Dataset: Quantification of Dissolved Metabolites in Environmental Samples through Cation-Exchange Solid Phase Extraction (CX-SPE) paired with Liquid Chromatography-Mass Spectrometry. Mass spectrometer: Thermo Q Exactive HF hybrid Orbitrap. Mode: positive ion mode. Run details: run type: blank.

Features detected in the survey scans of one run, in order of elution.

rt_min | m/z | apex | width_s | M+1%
2.89 | 504.919 | 8.0e4 | 9 | -
2.89 | 358.899 | 7.4e4 | 7 | -
2.89 | 239.945 | 7.3e4 | 7 | -
2.89 | 368.884 | 7.3e4 | 7 | -
2.89 | 271.965 | 6.8e4 | 7 | -
2.89 | 366.885 | 5.5e4 | 8 | -
2.89 | 296.977 | 5.2e4 | 7 | -
2.89 | 211.913 | 5.0e4 | 6 | -
2.89 | 288.916 | 4.2e4 | 9 | -
2.89 | 154.947 | 4.2e4 | 9 | -
2.89 | 317.042 | 3.9e4 | 7 | -
2.89 | 360.897 | 3.7e4 | 5 | -
2.89 | 120.983 | 3.2e4 | 9 | -
2.89 | 254.160 | 2.8e4 | 16 | -
2.89 | 251.938 | 2.7e4 | 6 | -
2.89 | 183.102 | 2.7e4 | 26 | -
2.89 | 436.343 | 2.3e4 | 13 | -
2.90 | 279.951 | 1.3e5 | 7 | -
2.90 | 192.888 | 9.3e4 | 7 | -
2.90 | 194.887 | 8.8e4 | 7 | -
2.90 | 151.012 | 8.2e4 | 12 | -
2.90 | 237.946 | 7.5e4 | 8 | -
2.90 | 430.806 | 7.1e4 | 6 | -
2.90 | 219.899 | 7.0e4 | 7 | -
2.90 | 415.777 | 6.9e4 | 6 | -
2.90 | 411.780 | 6.2e4 | 5 | -
2.90 | 356.901 | 6.0e4 | 6 | -
2.90 | 328.842 | 5.6e4 | 6 | -
2.90 | 180.989 | 5.3e4 | 7 | -
2.90 | 456.885 | 4.8e4 | 7 | -
2.90 | 145.979 | 4.5e4 | 11 | -
2.90 | 209.915 | 4.5e4 | 10 | -
2.90 | 283.820 | 4.3e4 | 6 | -
2.90 | 432.804 | 3.9e4 | 6 | -
2.90 | 428.807 | 3.6e4 | 4 | -
2.90 | 375.851 | 3.5e4 | 5 | -
2.90 | 370.882 | 3.4e4 | 4 | -
2.90 | 555.923 | 3.1e4 | 6 | -
2.90 | 130.967 | 2.9e4 | 13 | -
2.90 | 225.123 | 2.0e4 | 11 | -
